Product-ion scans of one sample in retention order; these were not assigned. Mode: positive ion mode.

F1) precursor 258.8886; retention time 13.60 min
strong (>30%): 90.9776
medium (5-30%): 80.9493 117.9765 147.0108 190.0123 190.9000 202.0810 218.0273 218.1416 230.1387 231.1596 239.2519 240.0826 256.8951 257.1294 257.2718

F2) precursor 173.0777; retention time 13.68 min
strong (>30%): 173.0788
medium (5-30%): 102.0808 107.0594 130.0615 131.0824 155.0298 157.0922

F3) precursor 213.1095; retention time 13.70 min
strong (>30%): 213.1112
medium (5-30%): 130.0884 131.0560 131.1095 163.9813 192.0618

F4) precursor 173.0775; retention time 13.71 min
strong (>30%): 173.0760
medium (5-30%): 133.9299
weak (<5%): 130.0609

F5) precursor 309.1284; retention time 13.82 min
strong (>30%): 309.1290
medium (5-30%): 80.9514 90.9804 108.0840 140.9047 175.0304 176.0383 206.0364 207.2194 240.9605 241.0000 252.8768 264.9827 293.1833
weak (<5%): 85.0575 142.8970 307.1744

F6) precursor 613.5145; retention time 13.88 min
strong (>30%): 613.5196
medium (5-30%): 189.0033 200.9503 204.0562 208.8956 216.9230 226.9529 238.9179 299.3030 310.3060 354.3787 370.2328 424.6748 434.2954 610.4207 610.5144 611.5010
weak (<5%): 106.9513 359.0176 536.3221 591.0743 611.4013

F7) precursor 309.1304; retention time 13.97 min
strong (>30%): 309.1289
medium (5-30%): 82.9472 111.1230 137.0939 140.0683 140.9036 158.9594 162.9949 172.0326 176.0635 194.9643 226.9546 240.1257 249.1192 251.0825 258.9076 265.1473
weak (<5%): 175.0346

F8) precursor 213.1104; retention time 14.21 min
strong (>30%): 213.1109
medium (5-30%): 84.0797 130.0579 174.1044
weak (<5%): 111.0915

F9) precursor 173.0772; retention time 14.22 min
strong (>30%): 173.0783
medium (5-30%): 144.1008 151.8913

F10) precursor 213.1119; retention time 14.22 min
strong (>30%): 213.1089
medium (5-30%): 130.0842 144.0775 198.0906

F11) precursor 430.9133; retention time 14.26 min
strong (>30%): 158.9635 226.9488 428.3019
medium (5-30%): 90.9737 91.9831 92.9793 137.1249 159.9212 165.0961 176.0616 178.0211 189.0929 203.0645 205.1224 238.9009 298.9833 303.2332 320.8487 362.9161 364.1075 401.3391 429.3681

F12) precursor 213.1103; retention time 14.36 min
strong (>30%): 213.1127
medium (5-30%): 130.0609 130.0844 133.9290 151.9379 189.0064 194.0786

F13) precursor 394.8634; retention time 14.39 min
strong (>30%): 90.9783 158.9641 226.9505
medium (5-30%): 91.9796 133.9800 157.0127 161.0155 163.0748 176.9159 187.0873 266.0438 311.9854 325.2126 335.1154 348.1040 352.9548 354.9716 379.3181 388.1244 393.0942 393.1484 393.2219

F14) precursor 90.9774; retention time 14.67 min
strong (>30%): 88.0064
medium (5-30%): 79.0023 89.0016

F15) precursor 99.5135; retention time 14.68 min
strong (>30%): 88.0054 97.0113 98.0086
medium (5-30%): 77.9418 79.0020 83.9977 87.0059 89.0032 91.0040 92.9495
weak (<5%): 79.9996 94.9460

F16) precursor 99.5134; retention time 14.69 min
strong (>30%): 88.0063 97.0103
medium (5-30%): 87.0052 89.0040 98.0079
weak (<5%): 79.0024 79.9987 88.0643 93.9989 94.9452 96.0135

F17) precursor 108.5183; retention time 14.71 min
strong (>30%): 87.0067 96.0103 98.0142
medium (5-30%): 86.0090 90.9892 97.0104 105.0148
weak (<5%): 74.9398 79.9592 80.9324 90.9556 97.9569 98.9512 100.0129 100.9312 107.0172

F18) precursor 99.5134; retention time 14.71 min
strong (>30%): 97.0106
medium (5-30%): 87.0059 88.0050 89.0040 90.9478 96.0114 98.0082
weak (<5%): 76.9322 79.9965 92.0069 96.9421

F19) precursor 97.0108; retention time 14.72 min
strong (>30%): 87.0059
medium (5-30%): 78.0014 88.0045 90.9491
weak (<5%): 97.0086

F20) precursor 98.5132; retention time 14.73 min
strong (>30%): 87.0060 96.0109 97.0107
medium (5-30%): 86.0080 88.0056 90.9480
weak (<5%): 82.9973 89.0019 92.9459 92.9940 95.0317 95.8639

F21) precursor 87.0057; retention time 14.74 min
strong (>30%): 77.0030 84.0150 87.0062
medium (5-30%): 75.0106

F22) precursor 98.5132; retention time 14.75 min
strong (>30%): 87.0058 96.0105
medium (5-30%): 78.0012 86.0087 88.0082 90.9509 95.0128 97.0102
weak (<5%): 77.9861 88.0234 89.0090 90.0073

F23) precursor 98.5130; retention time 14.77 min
strong (>30%): 87.0055 96.0104
medium (5-30%): 78.0005 86.0079 97.0097
weak (<5%): 82.9969 88.0071 88.9538 90.0094 90.9494 92.9507 95.0121

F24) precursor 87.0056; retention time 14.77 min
strong (>30%): 87.0061
medium (5-30%): 77.0053 78.9989 84.0156

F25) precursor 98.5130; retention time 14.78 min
strong (>30%): 87.0056 96.0102
medium (5-30%): 86.0080 90.9487 97.0105
weak (<5%): 76.9787 77.0006 77.9996 88.0055 88.9367 89.0912 95.0122

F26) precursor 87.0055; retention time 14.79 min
strong (>30%): 87.0056
medium (5-30%): 83.5051

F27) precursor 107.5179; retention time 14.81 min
strong (>30%): 86.0079 87.0056 95.0133 96.0092
medium (5-30%): 77.0025 82.0001 84.0183 93.0214 97.0080 97.9539 98.0137 99.0118 104.0168 104.9684 105.0178
weak (<5%): 100.9464

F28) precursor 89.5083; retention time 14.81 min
strong (>30%): 87.0058
medium (5-30%): 78.0004 86.0079

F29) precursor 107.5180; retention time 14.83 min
strong (>30%): 86.0080 95.0125
medium (5-30%): 78.0031 84.0175 87.0063 93.0227 94.0231 96.0095 97.9547 98.0151 98.9505 99.0151 103.0263
weak (<5%): 88.9505 88.9647 99.9506

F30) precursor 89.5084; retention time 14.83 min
strong (>30%): 87.0057
medium (5-30%): 78.0004 86.0080
weak (<5%): 82.9969 88.0061

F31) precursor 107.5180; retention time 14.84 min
strong (>30%): 86.0077 93.0212 95.0123
medium (5-30%): 75.0125 77.0021 78.0013 84.0154 87.0054 95.9946 96.0117 97.9526 98.0131 98.9509 105.0169
weak (<5%): 90.9493 97.8863 100.1383

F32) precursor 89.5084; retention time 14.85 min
strong (>30%): 87.0056
medium (5-30%): 78.0006 86.0075

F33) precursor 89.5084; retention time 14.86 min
strong (>30%): 87.0056
medium (5-30%): 78.0011 86.0076
weak (<5%): 88.0064

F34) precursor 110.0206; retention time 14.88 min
strong (>30%): 87.0055 96.0104 99.0142
medium (5-30%): 78.0014 97.0095 98.0147
weak (<5%): 82.9980 86.0079 88.0061 90.9491 95.0135 99.9501 100.0135 105.0158 106.0145 107.0209 108.0186 110.0213

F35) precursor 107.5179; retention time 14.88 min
strong (>30%): 86.0074 87.0047
medium (5-30%): 77.0059 77.9996 83.9973 84.0168 86.0822 93.0191 95.0125 96.0118 97.0188 97.9526 105.0153
weak (<5%): 89.9649

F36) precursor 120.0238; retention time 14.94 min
strong (>30%): 108.0162 113.9660
medium (5-30%): 88.0055 88.9537 89.9646 97.0128 97.9726 106.0150 109.0131 110.0147 111.9713 114.9668 114.9792 118.0214
weak (<5%): 115.9603

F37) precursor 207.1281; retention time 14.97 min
strong (>30%): 84.9619 125.9875
medium (5-30%): 91.0948 109.1046 143.9970 145.0007 145.9314 148.0151 163.1236 163.9785 164.9840 166.9608 170.9147 170.9971 181.9477 182.9965 184.9580 186.9529 188.9681 190.9636 203.1458 204.9716

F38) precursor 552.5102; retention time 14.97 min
strong (>30%): 526.9913 538.5018 539.0044
medium (5-30%): 115.9625 133.9709 170.9391 316.8969 505.4390 519.4973 526.4937 527.4966 530.4889 536.9922 540.0108 541.0090 543.4955
weak (<5%): 244.1702 306.8561 429.7461 454.9323 513.5282 545.9518

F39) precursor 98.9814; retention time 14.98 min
strong (>30%): 87.0059 90.9494 96.0102
medium (5-30%): 77.9990 86.0072 88.0061 95.0130 97.0107
weak (<5%): 77.0022 79.0009 79.9406 82.9989 86.9372 87.0303 87.9840 88.0257 88.9527 89.0035

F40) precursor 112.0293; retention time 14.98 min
strong (>30%): 87.0059 96.0105
medium (5-30%): 78.0011 88.0058 90.9492 97.0113 99.9494 106.0165
weak (<5%): 74.9383 79.0013 82.9968 88.9534 89.0038 93.0199 98.0081 99.0136 100.9456 105.0155 108.0152 108.9600 109.9434 110.0196

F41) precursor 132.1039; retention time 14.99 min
strong (>30%): 86.0972 90.9485 113.9631
medium (5-30%): 74.9396 84.9596 87.0957 88.1040 89.9392 92.9496 96.0000 98.9821 102.0126 102.9499 106.0154 106.9949 111.0228 112.9730 114.9611 122.0211 123.9930 126.9663 132.1027

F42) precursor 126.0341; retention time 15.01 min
strong (>30%): 124.0402
medium (5-30%): 78.0356 79.0380 80.0396 84.0189 84.0471 84.9607 102.9708 110.0597 113.0189 115.9648 116.9729
weak (<5%): 86.9531 88.9532 96.0470 97.0496 102.9499 111.9493 112.9775 114.9669 123.9657 124.0866

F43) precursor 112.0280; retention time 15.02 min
strong (>30%): 87.0056 96.0105
medium (5-30%): 78.0012 88.0061 90.9481 97.0115 99.0137 99.9486 106.0153
weak (<5%): 75.0125 78.9996 81.9400 82.9994 89.0038 93.0021 98.0074 100.9447 105.0152 107.0121 108.0168 108.9587 109.9436

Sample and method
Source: Mus musculus
Acquired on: maXis
Preparation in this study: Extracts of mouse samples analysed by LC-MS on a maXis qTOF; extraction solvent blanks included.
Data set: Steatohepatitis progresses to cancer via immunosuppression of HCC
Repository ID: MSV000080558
